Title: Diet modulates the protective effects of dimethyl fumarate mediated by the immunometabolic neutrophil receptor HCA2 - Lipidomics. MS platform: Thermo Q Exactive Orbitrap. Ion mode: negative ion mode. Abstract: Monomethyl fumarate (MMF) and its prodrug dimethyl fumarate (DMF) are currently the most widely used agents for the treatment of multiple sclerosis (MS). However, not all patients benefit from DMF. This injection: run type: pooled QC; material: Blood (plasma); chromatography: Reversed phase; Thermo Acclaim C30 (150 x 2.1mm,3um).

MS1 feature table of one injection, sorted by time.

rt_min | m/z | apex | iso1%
17.40 | 1084.7741 | 3.5e4 | 79
17.43 | 749.6132 | 4.5e4 | -
17.43 | 794.5936 | 3.9e4 | 72
17.46 | 941.6997 | 3.0e5 | 55
17.46 | 664.6283 | 9.8e4 | 32
17.46 | 1033.7540 | 3.8e4 | 81
17.48 | 1009.6877 | 1.6e5 | 56
17.48 | 1077.6746 | 1.1e5 | -
17.48 | 1145.6619 | 9.9e4 | 62
17.48 | 1124.7906 | 9.1e4 | 39
17.48 | 710.6704 | 6.0e4 | 51
17.48 | 710.6340 | 4.9e4 | -
17.48 | 1028.7760 | 4.4e4 | 66
17.51 | 813.6895 | 1.1e5 | 52
17.51 | 1213.6505 | 7.4e4 | -
17.51 | 1036.7786 | 6.7e4 | 70
17.51 | 836.6589 | 6.0e4 | 60
17.55 | 870.7101 | 4.7e5 | 55
17.55 | 784.6275 | 1.6e5 | 44
17.55 | 824.7040 | 1.6e5 | 65
17.55 | 887.6943 | 4.2e4 | -
17.55 | 852.6166 | 4.2e4 | -
17.55 | 983.7862 | 4.0e4 | -
17.58 | 1191.7878 | 8.5e4 | 67
17.58 | 1692.4339 | 5.5e4 | 141
17.58 | 949.8735 | 5.5e4 | -
17.58 | 902.6919 | 4.3e4 | 51
17.62 | 960.7507 | 7.5e5 | 65
17.62 | 1028.7367 | 1.4e5 | 67
17.62 | 812.6603 | 1.0e5 | -
17.62 | 378.1559 | 8.1e4 | 31
17.62 | 1096.7238 | 7.1e4 | 67
17.62 | 1164.7115 | 6.7e4 | -
17.62 | 1232.6984 | 4.5e4 | -
17.62 | 766.6994 | 4.1e4 | -
17.62 | 438.1011 | 3.7e4 | -
17.62 | 744.7873 | 3.4e4 | -
17.67 | 986.7655 | 4.3e5 | 69
17.67 | 1123.7885 | 1.3e5 | -
17.67 | 678.6464 | 1.2e5 | -
17.67 | 1054.7499 | 8.0e4 | 70
17.67 | 472.8365 | 6.7e4 | -
17.67 | 608.8132 | 4.4e4 | -
17.67 | 486.8525 | 4.3e4 | -
17.67 | 1060.7781 | 4.0e4 | 78
17.67 | 1122.7388 | 3.9e4 | -
17.67 | 1009.7547 | 3.9e4 | -
17.67 | 690.8158 | 3.7e4 | -
17.67 | 1190.7268 | 3.5e4 | -
17.72 | 1048.7685 | 8.2e4 | 67
17.76 | 834.6463 | 9.8e4 | 55
17.76 | 900.7131 | 7.4e4 | -
17.76 | 726.2905 | 7.3e4 | 47
17.76 | 716.2614 | 4.9e4 | -
17.79 | 636.6347 | 5.6e5 | 45
17.79 | 786.6440 | 3.0e5 | 51
17.79 | 652.6300 | 1.4e5 | 47
17.79 | 982.8004 | 1.2e5 | 72
17.79 | 720.6566 | 9.8e4 | 61
17.79 | 1149.8044 | 8.0e4 | 81
17.79 | 854.6325 | 6.7e4 | 50
17.79 | 1009.8060 | 4.9e4 | -
17.79 | 669.6205 | 4.6e4 | 46
17.79 | 674.6507 | 4.3e4 | -
17.79 | 781.5587 | 4.3e4 | 50
17.79 | 771.5283 | 3.8e4 | -
17.79 | 1038.8648 | 3.5e4 | -
17.83 | 699.6308 | 2.7e5 | 43
17.83 | 672.6119 | 2.6e5 | 52
17.83 | 936.7488 | 7.5e4 | 52
17.86 | 666.6449 | 6.2e4 | -
17.86 | 1008.8173 | 4.3e4 | -
17.86 | 848.6804 | 3.6e4 | 44
17.89 | 736.6862 | 5.1e4 | -
17.89 | 1024.7665 | 4.6e4 | 50
17.93 | 680.6593 | 3.5e5 | 51
17.93 | 726.6651 | 2.9e5 | 57
17.93 | 836.6567 | 2.0e5 | 58
17.93 | 874.6932 | 1.8e5 | 64
17.93 | 716.6357 | 1.1e5 | 35
17.93 | 743.6553 | 6.9e4 | 34
17.93 | 904.6451 | 3.8e4 | -
17.93 | 1062.7917 | 3.4e4 | -
17.97 | 783.5259 | 4.3e5 | 46
17.97 | 762.6245 | 3.0e5 | 43
17.97 | 708.6528 | 2.8e5 | 45
17.97 | 1344.2749 | 2.3e5 | 95
17.97 | 810.5368 | 2.2e5 | 54
17.97 | 1334.2457 | 2.2e5 | 90
17.97 | 728.5577 | 1.1e5 | 59
17.97 | 1351.1791 | 1.1e5 | 92
17.97 | 807.5705 | 8.9e4 | 63
17.97 | 963.7661 | 6.5e4 | -
17.97 | 779.5768 | 6.3e4 | -
17.97 | 773.4971 | 6.1e4 | 52
17.97 | 748.5555 | 6.0e4 | -
17.97 | 771.6642 | 6.0e4 | -
17.97 | 554.8377 | 5.7e4 | -
17.97 | 392.3909 | 5.6e4 | -
17.97 | 540.8224 | 5.2e4 | -
17.97 | 812.7733 | 4.9e4 | -
17.97 | 772.6664 | 4.8e4 | -
17.97 | 938.7962 | 4.5e4 | -
17.97 | 1244.0536 | 4.4e4 | 79
17.97 | 791.5594 | 4.4e4 | 49
17.97 | 954.7559 | 4.2e4 | 70
17.97 | 826.7889 | 4.1e4 | -
17.97 | 758.8017 | 3.9e4 | -
17.97 | 622.8273 | 3.6e4 | -
18.01 | 793.5545 | 6.9e5 | 49
18.01 | 738.6640 | 2.4e5 | 50
18.01 | 776.5441 | 2.1e5 | 52
18.01 | 1004.7722 | 1.9e5 | 79
18.01 | 942.8145 | 1.7e5 | 70
18.01 | 776.5756 | 1.4e5 | 39
18.01 | 924.7098 | 1.3e5 | 63
18.01 | 731.5582 | 8.4e4 | -
18.01 | 808.6160 | 7.7e4 | 45
18.01 | 676.7982 | 5.1e4 | -
18.01 | 1074.7742 | 5.0e4 | 58
18.01 | 756.6738 | 3.6e4 | 66
18.08 | 884.7234 | 1.6e5 | 63
18.08 | 887.7276 | 1.6e5 | 56
18.08 | 758.6105 | 4.7e4 | -
18.08 | 976.7745 | 4.3e4 | -
18.08 | 974.7627 | 3.8e4 | 76
18.11 | 890.6907 | 1.5e5 | 52
18.11 | 812.6589 | 9.1e4 | 52
18.11 | 1030.7907 | 5.5e4 | 84
18.11 | 955.7167 | 3.6e4 | 90
18.20 | 916.7077 | 2.1e5 | 60
18.20 | 980.7761 | 1.0e5 | 59
18.20 | 984.6964 | 4.7e4 | 57
18.20 | 901.7154 | 4.4e4 | -
18.26 | 1012.7805 | 6.1e5 | 66
18.26 | 1080.7675 | 1.3e5 | 62
18.26 | 1148.7558 | 6.3e4 | 59
18.26 | 1216.7410 | 4.7e4 | 71
18.26 | 1284.7277 | 3.6e4 | 65
18.26 | 1007.7932 | 3.6e4 | -
18.31 | 1011.7691 | 5.1e4 | -
18.35 | 686.6264 | 6.4e5 | 45
18.35 | 713.6452 | 5.9e5 | 48
18.35 | 1038.7945 | 1.5e5 | 66
18.35 | 666.6445 | 8.3e4 | 52
18.35 | 795.5736 | 7.8e4 | -
18.35 | 785.5437 | 6.0e4 | -
18.35 | 792.7132 | 4.4e4 | -
18.35 | 764.6425 | 4.1e4 | -
18.35 | 814.5514 | 4.0e4 | -
18.35 | 778.5620 | 4.0e4 | -
18.35 | 683.6344 | 3.3e4 | -
18.39 | 868.7447 | 1.7e5 | 71
18.39 | 886.7390 | 5.2e4 | -
18.39 | 940.5569 | 5.2e4 | 83
18.39 | 858.7173 | 4.4e4 | -
18.39 | 1137.9331 | 3.9e4 | -
18.39 | 1108.8971 | 3.8e4 | -
18.42 | 740.6817 | 1.6e5 | 47
18.42 | 862.6143 | 1.1e5 | 51
18.42 | 879.6050 | 4.9e4 | 63
18.42 | 931.5335 | 3.6e4 | -
18.45 | 694.6755 | 1.5e5 | 48
18.45 | 1151.8201 | 1.1e5 | 76
18.45 | 986.8010 | 6.8e4 | 32
18.45 | 985.8008 | 6.7e4 | -
18.45 | 730.6530 | 5.3e4 | 55
18.45 | 757.6718 | 3.9e4 | 55
18.49 | 724.6862 | 5.1e4 | 34
18.52 | 662.6495 | 5.5e5 | 48
18.52 | 698.6267 | 3.6e5 | 44
18.52 | 725.6456 | 3.5e5 | 46
18.52 | 1056.7670 | 2.2e5 | 65
18.52 | 1011.8197 | 1.4e5 | 58
18.52 | 938.7611 | 1.2e5 | 58
18.52 | 1124.7546 | 1.1e5 | 73
18.52 | 1192.7421 | 8.6e4 | 77
18.52 | 1260.7285 | 6.6e4 | 56
18.52 | 794.7278 | 6.1e4 | -
18.52 | 1328.7160 | 6.0e4 | 56
18.52 | 1037.7850 | 5.1e4 | -
18.52 | 1396.7044 | 4.7e4 | 80
18.52 | 1532.6796 | 3.8e4 | 58
18.52 | 1464.6916 | 3.7e4 | 79
18.52 | 1109.8999 | 3.5e4 | -
18.56 | 1014.7949 | 3.4e5 | 63
18.56 | 977.9044 | 1.5e5 | 60
18.56 | 844.7459 | 7.8e4 | -
18.56 | 994.8940 | 7.7e4 | -
18.56 | 1082.7807 | 6.0e4 | 81
18.56 | 1136.9282 | 5.6e4 | -
18.56 | 659.4010 | 5.3e4 | -
18.56 | 1164.9602 | 4.4e4 | 91
18.56 | 1150.7697 | 3.7e4 | -
18.56 | 1192.9911 | 3.4e4 | 82
18.56 | 1026.7808 | 3.4e4 | -
18.60 | 870.7570 | 5.0e4 | -
18.60 | 1079.8088 | 3.5e4 | 67
18.65 | 1010.8376 | 1.4e5 | -
18.65 | 1078.8309 | 5.8e4 | -
18.65 | 952.8114 | 3.9e4 | -
18.69 | 598.8560 | 2.0e5 | 11
18.69 | 394.8926 | 1.7e5 | -
18.69 | 316.9491 | 1.6e5 | -
18.69 | 666.8442 | 1.6e5 | -
18.69 | 964.7799 | 1.4e5 | 71
18.69 | 714.8475 | 1.3e5 | 10
18.69 | 605.8918 | 1.0e5 | -
18.69 | 680.8595 | 1.0e5 | -
18.69 | 530.8678 | 1.0e5 | -
18.69 | 378.1552 | 1.0e5 | -
18.69 | 537.9035 | 9.0e4 | -
18.69 | 408.9086 | 7.8e4 | -
18.69 | 748.8477 | 7.8e4 | -
18.69 | 632.9271 | 7.5e4 | -
18.69 | 630.8887 | 7.4e4 | -
18.69 | 802.8201 | 7.0e4 | 25
18.69 | 673.8793 | 6.7e4 | -
18.69 | 816.8355 | 6.3e4 | -
18.69 | 462.8809 | 6.1e4 | -
18.69 | 540.8241 | 6.1e4 | -
18.69 | 648.8587 | 5.9e4 | -
18.69 | 796.8515 | 5.6e4 | -
18.69 | 704.8217 | 5.1e4 | -
18.69 | 640.8452 | 5.0e4 | -
18.69 | 694.8694 | 5.0e4 | -
18.69 | 766.8650 | 4.7e4 | -
18.69 | 768.9036 | 4.3e4 | -
18.69 | 793.8694 | 4.3e4 | -
18.69 | 588.8282 | 4.1e4 | -
18.69 | 708.8339 | 3.9e4 | -
18.69 | 784.8338 | 3.9e4 | -
18.69 | 888.8838 | 3.9e4 | -
18.69 | 326.9048 | 3.8e4 | -
18.69 | 582.8840 | 3.8e4 | -
18.69 | 604.8746 | 3.8e4 | -
18.69 | 1032.7623 | 3.6e4 | 66
18.69 | 558.8912 | 3.4e4 | -
18.74 | 860.8525 | 1.8e5 | 17
18.74 | 991.7971 | 1.1e5 | -
18.74 | 734.8322 | 1.1e5 | -
18.74 | 814.6753 | 6.0e4 | 48
18.74 | 870.8077 | 5.7e4 | -
18.74 | 741.8676 | 5.2e4 | -
18.74 | 1000.8151 | 3.5e4 | -
18.74 | 772.8097 | 3.4e4 | -
18.79 | 918.8122 | 6.2e4 | -
18.79 | 884.8236 | 5.7e4 | -
18.79 | 938.7975 | 4.7e4 | -
18.79 | 898.8345 | 3.9e4 | -
18.79 | 809.8554 | 3.8e4 | -
18.79 | 537.5280 | 3.5e4 | 35
18.83 | 1032.8122 | 4.2e4 | 81
18.88 | 680.6623 | 1.8e5 | -
18.88 | 710.6731 | 1.1e5 | 53
18.88 | 664.6672 | 5.0e4 | -
18.88 | 1036.7344 | 3.4e4 | -
18.92 | 505.5031 | 2.1e5 | 37
18.92 | 573.4913 | 4.6e4 | -
18.97 | 738.7043 | 6.8e4 | 49
18.97 | 784.7107 | 3.6e4 | -
19.02 | 722.6729 | 2.0e5 | 54
19.02 | 676.6664 | 9.8e4 | 43
19.02 | 739.6641 | 5.2e4 | -
19.02 | 712.6439 | 5.0e4 | 63
19.02 | 1008.8124 | 3.8e4 | 76
19.06 | 1040.8120 | 2.1e5 | 68
19.06 | 676.4006 | 2.0e5 | 43
19.06 | 686.4294 | 1.7e5 | 44
19.06 | 648.3694 | 1.5e5 | 42
19.06 | 658.3982 | 1.2e5 | -
19.06 | 704.4320 | 1.1e5 | 48
19.06 | 731.6041 | 6.7e4 | -
19.06 | 732.4635 | 6.0e4 | 48
19.06 | 742.4926 | 5.5e4 | 51
19.06 | 1136.9310 | 4.6e4 | 91
19.06 | 1108.8988 | 4.6e4 | 71
19.06 | 1164.9630 | 4.5e4 | 70
19.06 | 1152.7880 | 4.0e4 | -
19.06 | 1108.7996 | 3.7e4 | 75
19.06 | 760.4950 | 3.5e4 | -
19.06 | 1192.9930 | 3.4e4 | 73
19.10 | 902.7287 | 5.1e4 | 50
19.10 | 1039.8011 | 3.6e4 | -
19.15 | 887.7043 | 7.3e4 | 57
19.19 | 1012.7313 | 4.3e4 | 68
19.19 | 1176.8861 | 4.0e4 | 69
19.23 | 820.7463 | 1.0e5 | 56
19.23 | 846.7614 | 7.6e4 | 50
19.23 | 864.8396 | 4.4e4 | -
19.23 | 700.4449 | 3.9e4 | -
19.23 | 638.3401 | 3.5e4 | -
19.27 | 1016.8119 | 3.4e5 | 69
19.27 | 1042.8269 | 1.2e5 | 69
19.27 | 1084.8002 | 6.8e4 | 79
19.27 | 918.7213 | 5.1e4 | 59
19.27 | 1220.7733 | 3.4e4 | 69
19.32 | 966.7920 | 1.1e5 | 70
19.32 | 714.4611 | 9.4e4 | -
19.32 | 768.7133 | 7.0e4 | 46
19.32 | 722.7073 | 6.1e4 | 40
19.32 | 724.6873 | 4.6e4 | -
19.32 | 932.8280 | 4.4e4 | -
19.37 | 1013.8321 | 9.5e4 | 67
19.37 | 850.8238 | 7.1e4 | 16
19.37 | 822.7600 | 7.0e4 | 58
19.37 | 1447.9705 | 4.7e4 | 83
19.41 | 1005.9335 | 6.2e4 | 70
19.41 | 1039.8523 | 5.1e4 | 72
19.41 | 848.7727 | 3.5e4 | -
19.46 | 999.7253 | 2.6e5 | 68
19.46 | 806.8800 | 1.7e5 | -
19.46 | 992.8110 | 8.0e4 | 73
19.46 | 988.7287 | 4.8e4 | 77
19.46 | 830.8455 | 4.4e4 | -
19.46 | 968.8061 | 4.2e4 | 64
19.46 | 565.5584 | 3.5e4 | -
19.50 | 1019.8299 | 8.3e4 | 32
19.50 | 568.8408 | 3.7e4 | -
19.50 | 398.9516 | 3.6e4 | -
19.55 | 612.8715 | 1.1e5 | -
19.55 | 996.8280 | 9.7e4 | -
19.55 | 544.8830 | 7.2e4 | -
19.55 | 580.8679 | 6.7e4 | -
19.55 | 716.8456 | 5.0e4 | -
19.55 | 496.9504 | 4.8e4 | -
19.55 | 837.0798 | 4.7e4 | -
19.55 | 442.8950 | 4.3e4 | -
19.55 | 1117.8938 | 3.7e4 | 70
19.55 | 476.8956 | 3.3e4 | -
19.59 | 520.9115 | 9.0e5 | 9
19.59 | 656.8880 | 6.8e5 | 11
19.59 | 602.9154 | 4.4e5 | 11
19.59 | 792.8643 | 3.1e5 | -
19.59 | 670.9036 | 3.0e5 | 12
19.59 | 738.8921 | 2.3e5 | -
19.59 | 646.8592 | 1.8e5 | -
19.59 | 510.8826 | 1.6e5 | 9
19.59 | 384.9361 | 1.6e5 | 8
19.59 | 592.8866 | 7.2e4 | -
19.59 | 564.9383 | 6.9e4 | -
19.59 | 1064.8155 | 6.3e4 | -
19.59 | 728.8630 | 6.2e4 | -
19.59 | 700.9150 | 5.7e4 | -
19.59 | 762.8574 | 4.6e4 | -
19.59 | 626.8783 | 4.5e4 | -
19.59 | 1132.8033 | 4.4e4 | -
19.59 | 636.8306 | 4.4e4 | -
19.59 | 834.8539 | 4.0e4 | -
19.59 | 469.9141 | 3.5e4 | -
19.64 | 534.9273 | 3.2e5 | 12
19.64 | 782.8357 | 9.7e4 | -
19.64 | 616.9306 | 8.5e4 | -
19.64 | 684.9192 | 6.5e4 | -
19.64 | 752.9072 | 5.6e4 | -
19.64 | 562.8999 | 4.6e4 | -
19.64 | 712.8917 | 3.5e4 | -
19.64 | 995.8295 | 3.5e4 | -
19.69 | 724.8764 | 4.6e5 | 14
19.69 | 452.9239 | 3.3e5 | 8
19.69 | 578.8709 | 2.1e5 | 11
19.69 | 466.9393 | 1.4e5 | 10
19.73 | 874.8684 | 1.3e5 | -
19.73 | 1044.8396 | 9.2e4 | 67
19.73 | 698.8765 | 7.3e4 | -
19.73 | 660.8747 | 6.9e4 | -
19.73 | 619.9059 | 4.0e4 | -
19.73 | 739.8965 | 3.4e4 | -
19.73 | 956.8719 | 3.3e4 | -
19.77 | 862.6873 | 1.6e5 | 74
19.77 | 942.8564 | 1.0e5 | -
19.77 | 820.8953 | 4.8e4 | -
19.77 | 1449.9816 | 4.6e4 | 112
19.91 | 533.5313 | 1.6e5 | 42
19.91 | 874.7905 | 8.8e4 | 56
19.91 | 548.9430 | 5.8e4 | -
19.91 | 1070.8530 | 4.7e4 | 71
19.96 | 1092.9045 | 2.5e5 | 78
19.96 | 848.7734 | 8.5e4 | 51
19.96 | 976.8370 | 7.4e4 | 68
19.96 | 1160.8912 | 6.5e4 | 87
19.96 | 994.8245 | 5.6e4 | -
20.00 | 1118.9213 | 7.9e4 | -
20.05 | 1066.8895 | 1.4e5 | 74
20.05 | 666.3691 | 6.6e4 | 39
20.05 | 700.4785 | 5.5e4 | 49
20.05 | 715.4627 | 4.9e4 | 23
20.05 | 1135.8702 | 3.5e4 | 40
20.09 | 1046.8539 | 6.5e4 | 70
20.09 | 701.1032 | 5.9e4 | 28
20.09 | 524.8984 | 5.5e4 | -
20.09 | 769.0909 | 4.8e4 | -
20.09 | 850.7859 | 4.1e4 | 51
20.14 | 1119.9080 | 2.2e5 | 70
20.14 | 1187.8948 | 7.0e4 | 63
20.14 | 1425.9811 | 4.2e4 | 75
20.14 | 972.8631 | 3.5e4 | -
20.14 | 1255.8823 | 3.4e4 | 97
20.19 | 1451.9946 | 5.1e4 | 90
20.19 | 894.8125 | 3.5e4 | -
